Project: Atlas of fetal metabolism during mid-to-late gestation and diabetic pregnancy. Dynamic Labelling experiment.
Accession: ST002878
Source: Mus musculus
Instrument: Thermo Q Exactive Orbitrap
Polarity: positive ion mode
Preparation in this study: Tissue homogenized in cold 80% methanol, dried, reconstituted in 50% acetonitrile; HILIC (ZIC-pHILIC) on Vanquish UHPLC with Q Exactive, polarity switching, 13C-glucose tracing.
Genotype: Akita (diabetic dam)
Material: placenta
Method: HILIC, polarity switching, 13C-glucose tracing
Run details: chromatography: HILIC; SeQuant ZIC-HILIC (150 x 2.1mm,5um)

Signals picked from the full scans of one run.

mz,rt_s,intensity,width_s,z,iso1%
90.0916,387,4.1e4,414,-,-
421.1716,387,3.8e4,78,-,-
276.1949,387,3.3e4,12,-,-
148.0962,387,3.1e4,9,-,-
155.1062,387,2.6e4,38,-,-
272.9176,387,1.9e4,12,-,-
176.8826,390,3.8e4,19,-,-
170.0571,390,3.4e4,22,-,-
111.0684,390,2.6e4,19,-,-
192.0496,390,2.4e4,19,-,-
178.0583,390,2.4e4,16,-,-
146.9800,390,1.5e4,29,-,-
179.8762,390,1.2e4,25,-,-
120.1018,390,1.2e4,32,-,-
111.1168,390,9.8e3,29,-,-
245.1124,390,6.5e3,12,-,-
177.8782,393,7.2e4,25,-,-
234.8390,393,6.6e4,22,-,-
347.0838,393,6.5e4,13,-,-
156.0711,393,6.1e4,13,-,-
156.0698,393,6.0e4,16,-,-
370.7524,393,6.0e4,22,-,-
138.9191,393,5.6e4,38,-,-
276.8305,393,5.6e4,25,-,-
315.1480,393,5.4e4,16,-,-
231.9877,393,5.0e4,12,-,-
354.7784,393,4.5e4,22,-,-
176.8669,393,3.9e4,25,-,-
112.0870,393,3.8e4,22,-,-
282.8385,393,3.1e4,25,-,-
414.7420,393,3.0e4,19,-,-
376.7863,393,2.4e4,22,-,-
198.9221,393,2.4e4,29,-,-
188.1276,393,2.4e4,19,-,-
452.6976,393,2.1e4,16,-,-
291.1175,393,1.9e4,12,-,-
436.7239,393,1.8e4,19,-,-
278.8284,393,1.8e4,22,-,-
141.1131,393,1.7e4,32,-,-
162.0756,393,1.6e4,29,-,-
314.1451,393,1.5e4,13,-,-
398.7681,393,1.5e4,25,-,-
356.7765,393,1.5e4,19,-,-
163.0596,393,1.4e4,16,-,-
338.8049,393,1.4e4,16,-,-
514.6980,393,1.3e4,16,-,-
416.7402,393,1.3e4,29,-,-
139.0498,393,1.2e4,19,-,-
125.1072,393,1.2e4,29,-,-
318.7824,393,1.2e4,16,-,-
576.6968,393,1.1e4,22,-,-
162.9047,393,1.1e4,19,-,-
140.9171,393,1.0e4,29,-,-
498.7235,393,8.0e3,16,-,-
251.9424,396,6.3e4,13,-,-
236.9763,396,5.7e4,13,-,-
300.8104,396,4.2e4,22,-,-
328.8615,396,4.1e4,9,-,-
176.8685,396,4.1e4,19,-,-
178.8792,396,3.3e4,25,-,-
218.8652,396,2.7e4,22,-,-
111.0553,396,2.7e4,25,-,-
372.7503,396,2.1e4,22,-,-
292.9038,396,1.9e4,13,-,-
200.8932,396,1.8e4,22,-,-
161.9044,396,1.8e4,25,-,-
180.0862,396,1.7e4,32,-,-
255.0900,396,1.6e4,35,-,-
148.9398,396,9.0e3,22,-,-
142.1224,396,8.3e3,29,-,-
202.8905,396,7.1e3,12,-,-
276.0471,399,5.3e4,9,-,-
280.2625,399,4.3e4,13,-,-
238.0913,399,4.2e4,16,-,-
249.0363,399,4.2e4,19,-,-
218.0418,399,3.8e4,32,-,-
163.1323,399,2.5e4,38,-,-
338.3402,399,2.5e4,38,-,-
112.1162,399,2.3e4,29,-,-
144.0651,399,2.3e4,29,-,-
365.2056,399,2.3e4,38,-,-
112.1084,399,2.3e4,22,-,-
228.1951,399,1.6e4,32,-,-
256.2625,399,1.6e4,22,-,-
130.0860,399,1.6e4,32,-,-
193.1330,399,1.5e4,32,-,-
313.1745,399,1.3e4,32,-,-
260.8568,399,1.3e4,19,-,-
130.1225,399,1.0e4,29,-,-
117.0658,399,9.5e3,19,-,-
158.1649,399,9.4e3,19,-,-
219.1737,399,9.3e3,32,-,-
80.9542,399,8.6e3,29,-,-
164.8971,399,7.8e3,16,-,-
228.0057,399,6.3e3,22,-,-
426.0460,402,7.0e4,13,-,-
463.9340,402,5.9e4,16,-,-
212.0838,402,3.8e4,32,-,-
272.9762,402,3.7e4,13,-,-
268.1017,402,3.0e4,10,-,-
220.0809,402,2.9e4,13,-,-
130.1588,402,2.8e4,38,-,-
190.0493,402,2.3e4,32,-,-
87.0163,402,2.2e4,19,-,-
223.0803,402,2.2e4,19,-,-
199.1799,402,2.0e4,32,-,-
174.1120,402,1.8e4,19,-,-
97.0288,402,1.7e4,22,-,-
215.0936,402,1.7e4,32,-,-
260.1709,402,1.4e4,13,-,-
146.9252,402,1.2e4,29,-,-
204.0860,402,9.1e3,25,-,-
111.0441,402,9.1e3,22,-,-
351.1303,402,8.8e3,19,-,-
143.0393,402,8.7e3,19,-,-
141.0907,402,8.6e3,22,-,-
283.1642,402,7.0e3,25,-,-
230.2469,402,6.6e3,22,-,-
338.1808,405,7.0e4,19,1,19
87.0556,405,6.3e4,13,-,-
249.0531,405,5.9e4,13,-,-
130.0537,405,5.5e4,13,-,-
171.0162,405,5.4e4,13,-,-
246.9275,405,4.5e4,13,-,-
116.0342,405,3.9e4,13,-,-
212.1050,405,2.8e4,25,-,-
142.0859,405,1.1e4,29,-,-
122.0963,405,9.4e3,29,-,-
187.1258,405,9.3e3,22,-,-
175.0896,405,8.7e3,22,-,-
284.8368,405,8.0e3,22,-,-
391.2822,405,8.0e3,25,-,-
123.1166,405,7.6e3,25,-,-
207.0135,409,7.4e4,16,-,-
85.0480,409,7.3e4,34,-,-
261.1434,409,6.5e4,13,-,-
188.1024,409,6.3e4,16,-,-
167.0212,409,5.6e4,16,-,-
112.8957,409,5.1e4,34,-,-
114.0549,409,4.8e4,19,-,-
86.0514,409,4.7e4,34,-,-
740.0250,409,4.7e4,13,-,-
131.0468,409,4.5e4,22,-,-
212.0865,409,4.3e4,34,-,-
244.9692,409,3.5e4,22,-,-
151.0472,409,2.7e4,13,-,-
524.0557,409,2.6e4,13,-,-
112.0393,409,1.7e4,16,-,-
262.9411,409,1.7e4,16,-,-
114.1187,409,9.4e3,32,-,-
126.0912,409,6.8e3,25,-,-
130.0445,412,7.4e4,19,-,-
386.0433,412,6.3e4,16,-,-
328.0264,412,6.1e4,13,-,-
276.0831,412,5.7e4,16,-,-
401.9405,412,5.6e4,13,-,-
204.1224,412,5.3e4,31,-,-
542.0661,412,5.1e4,16,-,-
252.0537,412,4.5e4,13,-,-
404.0154,412,3.0e4,13,-,-
219.1332,412,2.9e4,16,-,-
174.0868,412,2.9e4,19,-,-
272.0750,412,2.9e4,21,-,-
686.0943,412,2.7e4,25,-,-
252.1432,412,2.5e4,19,-,-
250.0366,412,1.8e4,29,-,-
158.1171,412,1.3e4,28,-,-
225.0459,415,7.0e4,37,-,-
166.9502,415,8.9e3,16,-,-
190.0703,418,4.0e4,25,-,-
401.2125,418,1.9e4,25,-,-
136.9398,418,1.8e4,29,-,-
98.9828,421,6.1e4,12,-,-
452.1772,421,3.6e4,18,-,-
156.0416,421,3.3e4,40,-,-
128.0704,421,2.5e4,19,-,-
245.9530,424,7.0e4,12,-,-
86.0958,424,5.9e4,21,-,-
262.1019,424,4.4e4,15,-,-
283.1089,424,4.4e4,18,-,-
71.0726,424,4.3e4,21,-,-
361.0857,424,3.8e4,21,-,-
484.1130,424,2.8e4,18,-,-
85.0287,424,2.4e4,47,-,-
87.0555,427,7.0e4,21,-,-
537.1921,427,6.9e4,12,-,-
98.9836,427,5.4e4,28,-,-
207.9878,427,5.3e4,12,-,-
74.0155,427,3.9e4,18,-,-
114.0639,427,3.8e4,12,-,-
232.9194,427,3.3e4,12,-,-
400.0381,427,2.1e4,21,-,-
72.0556,430,7.3e4,9,-,-
263.1452,430,7.1e4,12,-,-
154.0581,430,6.7e4,12,-,-
87.0789,430,6.0e4,18,-,-
249.1070,430,5.7e4,9,-,-
172.0301,430,5.5e4,12,-,-
221.0178,430,4.6e4,18,-,-
367.1486,430,2.5e4,24,-,-
71.0717,430,2.4e4,18,-,-
231.0926,434,6.7e4,25,-,-
459.1823,434,6.0e4,12,-,-
290.0324,434,5.6e4,12,-,-
269.0480,434,5.3e4,22,-,-
226.8667,434,5.0e4,12,-,-
188.9109,434,3.7e4,9,-,-
471.1020,434,3.6e4,22,-,-
497.1380,436,6.9e4,18,-,-
330.1379,436,5.7e4,37,-,-
245.1123,436,2.9e4,22,-,-
217.1288,440,6.5e4,12,-,-
74.0243,440,5.6e4,16,-,-
189.1227,440,5.2e4,16,-,-
228.0738,440,5.1e4,12,-,-
173.0915,440,4.9e4,16,-,-
203.0476,440,4.3e4,12,-,-
413.1598,440,4.1e4,10,-,-
252.0625,440,4.0e4,10,-,-
247.9114,440,3.5e4,10,-,-
295.1011,440,3.5e4,34,-,-
211.9541,440,1.7e4,19,-,-
158.0444,443,6.6e4,9,-,-
242.0893,443,2.9e4,9,-,-
186.0863,443,2.6e4,22,-,-
246.1802,443,2.2e4,13,-,-
171.0761,443,2.0e4,9,-,-
184.1010,443,1.7e4,26,-,-
274.0672,443,1.6e4,9,-,-
146.0807,443,1.4e4,36,-,-
113.1091,443,1.3e4,207,-,-
315.9500,443,1.1e4,16,-,-
162.9553,446,7.0e4,23,-,-
198.0519,446,6.7e4,22,-,-
238.0441,446,6.3e4,22,-,-
184.0613,446,6.1e4,16,-,-
259.9840,446,5.0e4,26,-,-
291.9736,446,4.9e4,22,-,-
184.0860,446,4.3e4,23,-,-
483.1089,446,4.1e4,25,-,-
412.1114,446,3.7e4,22,-,-
275.9997,446,3.1e4,19,-,-
132.1015,446,1.3e4,26,-,-
198.1232,446,1.1e4,23,-,-
166.1071,446,6.9e3,13,-,-
112.9998,449,6.1e4,16,-,-
243.9798,449,4.1e4,23,-,-
160.9665,449,3.8e4,50,-,-
212.0827,449,3.4e4,69,-,-
313.0072,449,3.3e4,9,-,-
297.0332,449,2.7e4,13,-,-
384.1131,449,2.6e4,13,-,-
200.9112,449,1.8e4,23,-,-
350.9625,449,1.5e4,19,-,-
856.7002,449,1.5e4,16,-,-
282.8385,449,1.5e4,29,-,-
250.0366,449,1.4e4,40,-,-
334.9889,449,1.3e4,16,-,-
110.0965,449,6.8e3,186,-,-
264.0466,449,5.4e3,23,-,-
122.0600,449,5.3e3,26,-,-
367.1377,452,6.1e4,23,-,-
86.0968,452,5.2e4,56,-,-
433.1150,452,4.3e4,23,-,-
395.1595,452,4.1e4,23,-,-
100.0217,452,3.3e4,16,-,-
198.9220,452,2.1e4,26,-,-
790.6466,452,1.9e4,19,-,-
253.0509,452,1.5e4,46,-,-
417.1410,452,1.4e4,23,-,-
405.0933,452,1.2e4,19,-,-
228.0057,452,8.5e3,29,-,-
72.0812,452,7.4e3,80,-,-
76.0397,455,6.7e4,16,-,-
461.1367,455,5.2e4,26,1,20
244.0101,455,4.6e4,26,-,-
335.0622,455,3.0e4,23,-,-
146.9814,455,2.4e4,29,-,-
178.1221,455,2.3e4,145,-,-
300.0051,455,1.9e4,26,-,-
280.2624,455,1.9e4,66,-,-
790.8019,455,1.8e4,30,-,-
299.9763,455,1.7e4,23,-,-
141.1130,455,1.7e4,216,-,-
284.0025,455,1.5e4,20,-,-
856.5337,455,1.4e4,20,-,-
425.1061,455,1.2e4,13,-,-
250.0607,455,1.1e4,16,-,-
340.0178,455,8.7e3,13,-,-
158.1647,455,8.5e3,56,-,-
673.3475,455,6.9e3,19,-,-
119.0852,455,6.3e3,80,-,-
338.0727,455,6.0e3,23,-,-
198.1123,455,4.8e3,30,-,-
374.0942,459,3.8e4,23,-,-
178.0081,459,3.0e4,13,-,-
133.0602,459,2.0e4,29,-,-
215.9639,459,2.0e4,16,-,-
228.0362,459,2.0e4,30,-,-
272.1706,459,1.5e4,37,-,-
856.4496,459,1.5e4,19,-,-
167.1539,459,1.4e4,20,-,-
856.3669,459,1.0e4,34,-,-
271.9298,459,8.5e3,23,-,-
117.0657,459,7.5e3,934,-,-
365.9475,459,7.3e3,19,-,-
168.9631,459,6.8e3,13,-,-
173.0205,462,5.5e4,24,-,-
101.0598,462,4.9e4,17,-,-
238.0911,462,2.9e4,23,-,-
276.0469,462,2.3e4,23,-,-
205.0812,462,2.2e4,20,-,-
112.1080,462,1.9e4,63,-,-
358.1204,462,1.8e4,17,-,-
790.5702,462,1.6e4,26,-,-
338.1807,462,1.5e4,17,-,-
140.0103,462,1.4e4,44,-,-
161.1280,462,1.3e4,17,-,-
195.0020,462,1.3e4,33,-,-
164.0912,462,1.1e4,27,-,-
856.6162,462,1.1e4,31,-,-
310.1120,462,1.0e4,20,-,-
120.1017,462,9.8e3,162,-,-
131.0812,462,9.0e3,14,-,-
482.1955,462,8.1e3,13,-,-
292.1012,462,7.2e3,17,-,-
283.1738,462,5.6e3,20,-,-
115.0865,465,3.2e4,17,-,-
260.0730,465,1.8e4,20,-,-
146.9252,465,1.5e4,36,-,-
266.8645,465,1.5e4,20,-,-
133.0969,465,1.4e4,14,-,-
200.8931,465,1.2e4,36,-,-
255.0635,465,1.0e4,20,-,-
141.0654,465,9.9e3,20,-,-
184.9193,465,9.8e3,27,-,-
114.1187,465,9.2e3,131,-,-
130.0973,465,8.9e3,17,-,-
322.8309,465,8.0e3,23,-,-
236.0400,465,7.8e3,14,-,-
162.0860,465,7.0e3,14,-,-
306.8571,465,7.0e3,17,-,-
329.0040,465,5.7e3,33,-,-
101.0345,469,4.8e4,13,-,-
205.9990,469,4.5e4,13,-,-
190.0250,469,4.3e4,13,-,-
154.0441,469,3.4e4,13,-,-
527.0685,469,3.2e4,20,-,-
191.0656,469,2.7e4,17,-,-
114.0549,469,2.3e4,20,-,-
175.1073,469,2.3e4,17,-,-
170.0389,469,2.2e4,13,-,-
116.1434,469,2.1e4,20,-,-
135.0220,469,2.0e4,13,-,-
582.0582,469,1.9e4,17,-,-
549.0503,469,1.7e4,14,-,-
360.0592,469,1.6e4,17,-,-
250.8908,469,1.4e4,24,-,-
270.0995,469,1.3e4,17,-,-
308.0628,469,1.2e4,14,-,-
145.0604,469,1.0e4,24,-,-
431.0706,469,1.0e4,14,-,-
250.0392,469,9.0e3,20,-,-
278.1237,472,6.3e4,17,1,12
362.9973,472,3.3e4,14,-,-
264.0386,472,2.8e4,17,-,-
203.1131,472,2.7e4,17,-,-
282.1172,472,2.7e4,20,-,-
533.0761,472,2.5e4,17,-,-
384.9792,472,2.3e4,14,-,-
245.0602,472,2.2e4,17,-,-
378.0697,472,2.2e4,17,-,-
317.0624,472,9.6e3,17,-,-
114.1277,472,6.9e3,90,-,-
117.0910,472,4.9e3,20,-,-
119.0580,476,6.1e4,14,-,-
213.0151,476,5.7e4,24,-,-
369.0054,476,2.9e4,17,-,-
189.0975,476,2.5e4,14,-,-
284.0520,476,2.2e4,20,-,-
100.0507,476,2.2e4,14,-,-
134.0808,476,2.0e4,20,-,-
214.0138,476,1.6e4,20,-,-
112.1082,476,1.6e4,40,-,-
320.0728,476,1.3e4,17,-,-
152.0217,476,1.3e4,17,-,-
269.0758,476,1.2e4,14,-,-
304.0988,476,1.1e4,14,-,-
113.0345,476,1.0e4,17,-,-
234.9169,476,7.6e3,14,-,-
246.1552,479,6.7e4,20,-,-
584.1562,479,5.9e4,20,1,19
652.0501,479,5.1e4,14,-,-
646.0422,479,4.8e4,14,-,-
229.0872,479,3.6e4,17,-,-
216.0136,479,3.4e4,17,-,-
668.0240,479,2.7e4,10,-,-
118.0645,479,2.5e4,24,-,-
466.1300,479,1.8e4,14,-,-
546.2003,479,1.7e4,44,-,-
